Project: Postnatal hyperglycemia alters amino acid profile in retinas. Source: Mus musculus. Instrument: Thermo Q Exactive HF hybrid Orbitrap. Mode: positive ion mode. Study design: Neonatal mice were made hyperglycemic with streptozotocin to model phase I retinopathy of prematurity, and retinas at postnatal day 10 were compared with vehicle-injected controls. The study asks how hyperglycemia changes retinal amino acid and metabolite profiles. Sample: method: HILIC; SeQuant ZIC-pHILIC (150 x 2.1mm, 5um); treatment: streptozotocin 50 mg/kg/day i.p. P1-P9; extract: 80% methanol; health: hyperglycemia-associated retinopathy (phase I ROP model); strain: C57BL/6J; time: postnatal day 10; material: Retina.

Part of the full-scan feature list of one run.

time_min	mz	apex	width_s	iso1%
3.27	102.092	4.8e5	10	-
3.27	199.108	4.7e5	8	-
3.27	174.149	4.7e5	9	7
3.27	222.112	4.6e5	6	-
3.27	360.274	4.5e5	8	19
3.27	167.107	3.9e5	12	-
3.27	216.069	3.1e5	6	-
3.27	387.719	3.1e5	9	44
3.27	171.102	2.9e5	8	-
3.27	180.081	2.4e5	5	-
3.27	185.117	2.3e5	16	-
3.27	229.154	2.3e5	10	-
3.27	314.232	2.2e5	8	-
3.27	153.091	2.2e5	8	-
3.27	282.191	2.0e5	6	-
3.27	109.102	2.0e5	9	-
3.27	230.150	1.9e5	6	-
3.27	141.091	1.7e5	11	-
3.27	209.138	1.7e5	8	-
3.27	204.069	1.5e5	8	-
3.27	107.050	1.5e5	9	-
3.27	197.117	1.5e5	11	-
3.27	233.095	1.2e5	5	-
3.27	143.107	1.2e5	8	-
3.27	184.060	1.1e5	5	-
3.27	125.096	1.1e5	8	-
3.27	276.122	1.1e5	6	-
3.27	215.175	1.0e5	9	-
3.27	119.064	1.0e5	9	-
3.27	213.112	9.7e4	6	-
3.27	272.160	9.5e4	6	-
3.27	473.240	9.4e4	6	-
3.27	133.080	8.7e4	11	-
3.27	212.128	8.7e4	8	-
3.27	144.102	8.6e4	14	-
3.27	222.091	8.5e4	6	-
3.27	220.100	8.5e4	11	-
3.27	166.097	8.3e4	23	-
3.27	240.159	8.3e4	16	-
3.27	228.159	8.2e4	6	-
3.27	173.117	7.9e4	9	-
3.27	274.110	7.5e4	12	-
3.27	170.081	7.1e4	6	-
3.27	256.165	7.0e4	26	-
3.27	549.321	6.9e4	6	-
3.27	109.065	6.4e4	8	-
3.27	326.980	6.4e4	9	-
3.27	195.101	6.2e4	12	-
3.27	179.107	6.1e4	25	-
3.27	244.154	6.0e4	28	-
3.27	290.160	6.0e4	8	-
3.27	212.020	5.9e4	11	-
3.27	246.116	5.8e4	16	-
3.27	200.074	5.7e4	8	-
3.27	113.108	5.5e4	14	-
3.27	85.065	5.4e4	15	-
3.27	260.149	5.2e4	11	-
3.27	107.086	4.9e4	17	-
3.27	382.259	4.8e4	6	-
3.27	200.128	4.8e4	22	-
3.27	216.123	4.7e4	8	-
3.27	149.096	4.6e4	12	-
3.27	260.095	4.5e4	9	-
3.27	270.217	4.5e4	7	-
3.27	256.100	4.4e4	6	-
3.27	232.191	4.4e4	6	-
3.27	183.113	4.4e4	9	-
3.27	168.102	4.2e4	12	-
3.27	232.118	4.1e4	9	-
3.27	213.123	4.0e4	12	-
3.27	271.154	4.0e4	7	-
3.27	444.249	3.9e4	9	-
3.27	93.071	3.9e4	8	-
3.27	342.239	3.9e4	6	-
3.27	181.097	3.8e4	9	-
3.27	204.102	3.8e4	7	-
3.27	152.107	3.8e4	9	-
3.30	238.107	4.6e5	6	-
3.30	216.159	4.5e5	6	-
3.30	111.081	4.5e5	6	-
3.30	288.217	3.7e5	6	-
3.30	120.081	3.3e5	6	-
3.30	206.084	3.2e5	8	-
3.30	358.258	2.8e5	8	19
3.30	166.086	2.8e5	6	-
3.30	198.149	2.7e5	6	-
3.30	201.160	2.6e5	10	-
3.30	169.086	2.5e5	6	-
3.30	285.133	2.2e5	11	-
3.30	220.097	2.2e5	6	-
3.30	201.112	2.1e5	6	-
3.30	342.264	2.1e5	6	-
3.30	262.110	2.1e5	8	-
3.30	348.134	2.1e5	6	-
3.30	170.118	1.8e5	9	-
3.30	204.123	1.7e5	16	-
3.30	402.212	1.3e5	5	-
3.30	285.169	1.3e5	6	-
3.30	231.170	1.2e5	6	-
3.30	210.112	1.1e5	8	-
3.30	219.123	1.0e5	5	-
3.30	196.097	1.0e5	8	-
3.30	154.086	1.0e5	11	-
3.30	112.076	9.9e4	11	-
3.30	244.165	9.6e4	8	-
3.30	236.149	9.1e4	9	-
3.30	263.139	9.0e4	5	-
3.30	286.201	9.0e4	8	-
3.30	160.133	8.9e4	7	-
3.30	234.112	8.8e4	9	-
3.30	202.144	8.5e4	38	-
3.30	246.079	8.5e4	6	-
3.30	228.134	7.8e4	10	-
3.30	186.112	7.7e4	32	-
3.30	245.138	7.5e4	6	-
3.30	300.217	7.4e4	6	-
3.30	173.129	7.1e4	12	-
3.30	228.123	7.1e4	20	-
3.30	248.095	7.1e4	6	-
3.30	252.123	6.7e4	8	-
3.30	199.096	6.6e4	10	-
3.30	261.121	6.2e4	9	-
3.30	101.060	6.2e4	12	-
3.30	184.097	6.1e4	8	-
3.30	277.094	5.9e4	7	-
3.30	202.155	5.9e4	7	-
3.30	275.106	5.4e4	7	-
3.30	274.183	5.0e4	7	-
3.30	214.144	4.9e4	20	-
3.30	86.097	4.3e4	36	-
3.30	214.155	4.3e4	13	-
3.30	162.091	4.1e4	10	-
3.30	163.123	4.0e4	11	-
3.33	173.074	3.8e5	13	-
3.33	330.227	2.4e5	13	17
3.33	185.128	1.5e5	13	-
3.33	364.196	9.1e4	8	-
3.33	194.084	7.8e4	67	-
3.33	221.169	7.1e4	37	-
3.33	216.134	6.1e4	11	-
3.33	261.126	4.8e4	11	-
3.33	150.055	4.1e4	12	-
3.35	213.098	3.5e5	68	-
3.35	98.072	2.6e5	6	-
3.35	212.149	1.7e5	19	-
3.35	101.072	1.2e5	8	-
3.35	140.082	9.4e4	13	-
3.35	84.056	5.7e4	30	-
3.35	212.039	4.5e4	33	-
3.35	239.030	4.3e4	18	-
3.40	307.115	1.8e5	17	-
3.40	279.137	7.3e4	18	-
3.40	149.074	4.1e4	21	-
3.42	152.128	2.0e5	15	-
3.42	135.102	1.3e5	15	-
3.42	165.048	8.7e4	12	-
3.42	132.102	8.2e4	68	-
3.42	298.346	7.5e4	41	-
3.44	296.135	4.1e4	19	-
3.47	142.086	1.3e5	25	-
3.47	215.070	5.9e4	15	-
3.47	256.059	5.0e4	59	-
3.47	359.150	3.7e4	23	-
3.49	174.112	4.2e5	17	6
3.49	156.102	3.6e5	20	7
3.51	103.087	2.0e5	16	-
3.51	219.080	2.0e5	43	-
3.51	190.053	1.5e5	35	-
3.51	157.170	1.3e5	49	-
3.51	187.096	9.9e4	53	-
3.51	195.058	8.2e4	16	-
3.51	184.144	7.9e4	14	-
3.51	212.040	3.8e4	16	-
3.51	114.070	3.8e4	14	-
3.53	236.091	2.3e5	49	13
3.53	227.175	1.4e5	29	11
3.53	168.946	8.0e4	55	-
3.53	225.134	6.5e4	29	-
3.56	152.016	1.1e5	12	-
3.56	176.071	5.7e4	18	-
3.58	227.089	6.6e4	58	-
3.58	145.032	5.6e4	39	-
3.58	176.079	5.2e4	21	-
3.60	125.071	2.1e5	58	-
3.64	222.052	4.0e5	16	7
3.64	166.065	2.0e5	39	-
3.64	164.054	1.0e5	39	-
3.64	270.315	5.7e4	33	19
3.73	167.994	3.1e5	12	5
3.73	98.072	2.2e5	5	-
3.73	112.087	1.3e5	34	-
3.73	97.077	7.4e4	74	-
3.73	110.072	6.3e4	60	-
3.73	170.092	4.3e4	35	-
3.73	122.072	4.1e4	5	-
3.75	146.081	1.8e5	17	-
3.75	212.151	3.8e4	25	-
3.82	110.060	5.5e4	26	-
3.84	120.056	1.6e5	12	-
3.89	151.096	4.3e5	22	5
3.93	168.123	2.0e5	22	7
3.93	151.032	1.8e5	15	-
3.98	133.097	7.8e4	26	-
3.98	175.108	6.6e4	26	-
3.98	116.053	5.7e4	55	-
4.02	127.087	1.4e5	27	-
4.02	299.094	9.6e4	26	-
4.02	282.110	7.3e4	34	-
4.02	207.122	6.1e4	56	-
4.02	206.138	4.1e4	28	-
4.02	272.185	3.8e4	34	-
4.02	250.110	3.8e4	57	-
4.05	136.062	5.0e5	28	-
4.05	183.113	7.2e4	32	-
4.05	298.002	6.2e4	12	-
4.05	144.927	4.7e4	61	-
4.05	144.950	4.2e4	10	-
4.05	296.043	4.0e4	19	-
4.05	222.079	4.0e4	48	-
4.07	233.915	2.3e5	16	-
4.07	130.967	1.0e5	44	-
4.07	129.066	8.7e4	23	-
4.07	193.072	6.9e4	40	-
4.07	237.911	4.6e4	20	-
4.09	235.913	2.1e5	22	-
4.09	103.956	4.1e4	24	-
4.12	132.965	4.2e4	22	-
4.14	123.031	2.0e5	8	-
4.14	134.081	8.7e4	22	-
4.14	111.056	6.9e4	91	-
4.14	73.077	4.6e4	5	-
4.14	234.917	4.3e4	59	-
4.16	123.080	3.8e5	5	-
4.16	194.081	2.2e5	43	-
4.16	144.066	2.2e5	30	-
4.16	142.097	1.9e5	23	-
4.16	224.149	9.5e4	62	-
4.16	144.102	7.4e4	33	-
4.16	147.984	5.8e4	20	-
4.16	180.044	5.1e4	35	-
4.16	509.185	5.0e4	24	-
4.16	330.948	4.9e4	48	-
4.16	402.070	4.8e4	23	-
4.16	211.107	4.0e4	26	-
4.18	178.029	5.8e4	30	-
4.18	277.118	4.5e4	37	-
4.21	172.108	2.3e5	17	7
4.21	298.191	5.2e4	23	-
4.23	174.058	4.7e4	40	-
4.23	132.078	4.5e4	9	-
4.25	152.070	7.3e4	22	-
4.27	72.045	1.1e5	16	-
4.27	131.054	8.1e4	17	-
4.27	106.972	4.7e4	62	-
4.29	118.087	3.2e5	21	-
4.29	204.069	9.4e4	46	-
4.29	211.119	8.4e4	26	-
4.29	114.055	8.0e4	16	-
4.29	113.071	6.8e4	47	-
4.29	206.067	4.3e4	11	-
4.32	80.050	5.0e5	7	-
4.32	89.056	4.3e4	11	-
4.34	123.006	4.1e5	21	-
4.34	260.185	2.3e5	63	21
4.34	154.086	1.7e5	21	-
4.34	143.081	5.9e4	13	-
4.34	258.170	5.8e4	39	-
4.34	279.251	5.4e4	20	-
4.34	214.253	4.2e4	25	-
4.34	331.956	3.8e4	16	-
4.36	79.022	3.6e5	18	-
4.36	123.077	1.8e5	14	-
4.36	123.040	1.7e5	13	-
4.36	476.167	1.6e5	25	-
4.36	243.097	1.6e5	33	-
4.36	125.082	7.9e4	152	-
4.36	202.118	5.8e4	23	-
4.36	228.001	5.8e4	9	-
4.36	216.069	4.7e4	25	-
4.36	100.530	4.3e4	21	-
4.36	405.199	4.1e4	13	-
4.36	356.291	3.7e4	11	-
4.38	123.129	5.0e5	15	-
4.38	123.154	2.2e5	11	-
4.38	122.958	1.7e5	7	-
4.38	122.681	9.5e4	15	-
4.38	123.431	9.4e4	20	-
4.38	237.072	7.1e4	33	-
4.38	194.064	4.9e4	28	-
4.38	236.095	4.0e4	12	-
4.40	79.042	2.0e5	20	-
4.40	904.777	6.2e4	20	-
4.40	214.050	5.0e4	41	-
4.43	287.061	2.8e5	21	-
4.43	265.079	2.3e5	27	-
4.43	122.679	1.7e5	15	32
4.43	123.434	1.4e5	13	-
4.43	105.043	1.0e5	78	-
4.43	226.003	7.2e4	20	-
4.43	353.429	6.2e4	12	-
4.43	115.404	5.7e4	18	-
4.43	157.078	5.2e4	20	-
4.43	186.936	4.7e4	21	-
4.43	226.192	4.7e4	24	-
4.43	225.109	4.7e4	25	-
4.43	628.315	4.7e4	13	-
4.43	327.054	4.6e4	22	-
4.43	88.357	4.6e4	14	-
4.45	96.045	3.8e5	21	-
4.45	284.331	1.0e5	34	-
4.45	461.620	5.9e4	20	-
4.45	279.255	4.9e4	8	-
4.45	304.915	4.0e4	9	-
4.47	78.034	6.9e4	10	-
4.47	230.150	4.2e4	29	-
4.47	270.154	3.8e4	19	-
4.49	222.783	1.2e5	10	-
4.49	628.324	5.7e4	6	-
4.51	304.211	2.9e5	52	-
4.51	206.067	9.8e4	15	-
4.51	210.133	3.9e4	21	-
4.53	175.048	2.6e5	17	-
4.53	122.681	9.1e4	9	-
4.53	158.154	5.6e4	31	-
4.53	157.133	5.5e4	23	-
4.53	353.424	5.4e4	8	-
4.53	247.107	5.3e4	29	-
4.53	275.105	4.6e4	17	-
4.55	127.050	4.6e5	35	-
4.55	177.066	1.2e5	21	-
4.55	102.055	1.0e5	31	-
4.55	112.076	5.6e4	18	-
4.55	149.040	5.0e4	26	-
4.55	109.076	5.0e4	28	-
4.58	154.050	1.7e5	19	-
4.58	154.097	9.1e4	26	-
4.58	122.960	6.0e4	9	-
4.58	140.082	4.9e4	16	-
4.58	364.196	4.7e4	4	-
4.58	107.071	4.4e4	14	-
4.60	97.040	1.6e5	12	-
4.60	167.093	7.8e4	18	-
4.60	227.046	6.7e4	34	-
4.60	123.131	4.2e4	5	-
4.60	156.102	3.7e4	8	-
4.62	136.039	1.2e5	21	-
4.62	305.215	5.9e4	34	-
4.62	124.097	4.1e4	6	-
4.62	153.099	3.9e4	10	-
4.64	371.315	4.7e4	26	-
4.64	228.232	4.4e4	179	-
4.66	120.066	1.9e5	18	-
4.66	172.097	1.4e5	26	-
4.66	282.119	1.4e5	26	-
4.66	206.067	1.3e5	22	-
4.66	248.177	4.4e4	32	-
4.66	213.988	3.9e4	24	-
4.68	148.076	1.1e5	20	-
4.71	69.045	1.7e5	13	-
4.71	248.174	4.0e4	32	-
4.71	165.113	4.0e4	29	-
4.73	150.058	3.0e5	26	-
4.73	86.061	2.5e5	26	-
4.73	154.069	2.5e5	26	-
4.73	149.042	9.1e4	24	-
4.73	225.948	6.7e4	13	-
4.73	246.241	5.6e4	11	-
4.73	186.149	4.8e4	43	-
4.73	400.244	4.3e4	205	-
4.75	102.038	2.7e5	22	-
4.75	85.011	2.6e5	24	-
4.75	206.048	1.8e5	53	8
4.75	161.092	1.0e5	20	-
4.75	207.060	7.7e4	33	-
4.75	154.045	6.4e4	24	-
4.75	246.099	5.8e4	24	-
4.77	142.123	5.4e4	33	-
4.79	131.016	2.8e5	22	-
4.79	180.044	7.6e4	29	-
4.79	188.091	5.4e4	38	-
4.79	151.046	4.2e4	21	-
4.82	148.075	1.6e5	11	-
4.82	223.107	6.7e4	30	-
4.82	246.238	6.0e4	9	-
4.84	188.128	1.8e5	34	-
4.86	159.014	1.4e5	15	-
4.86	148.010	1.4e5	7	-
4.86	115.051	1.3e5	15	-
4.86	100.022	7.4e4	33	-
4.86	123.031	5.4e4	9	-
4.86	202.129	4.1e4	8	-
4.86	156.077	3.8e4	24	-
4.86	179.104	3.7e4	24	-
4.88	92.037	4.4e5	444	-
4.88	302.196	2.9e5	46	-
4.88	170.117	2.1e5	31	-
4.88	148.097	2.0e5	20	6
4.88	170.092	1.1e5	25	-
4.88	146.081	5.7e4	31	-
4.88	344.928	5.4e4	53	-
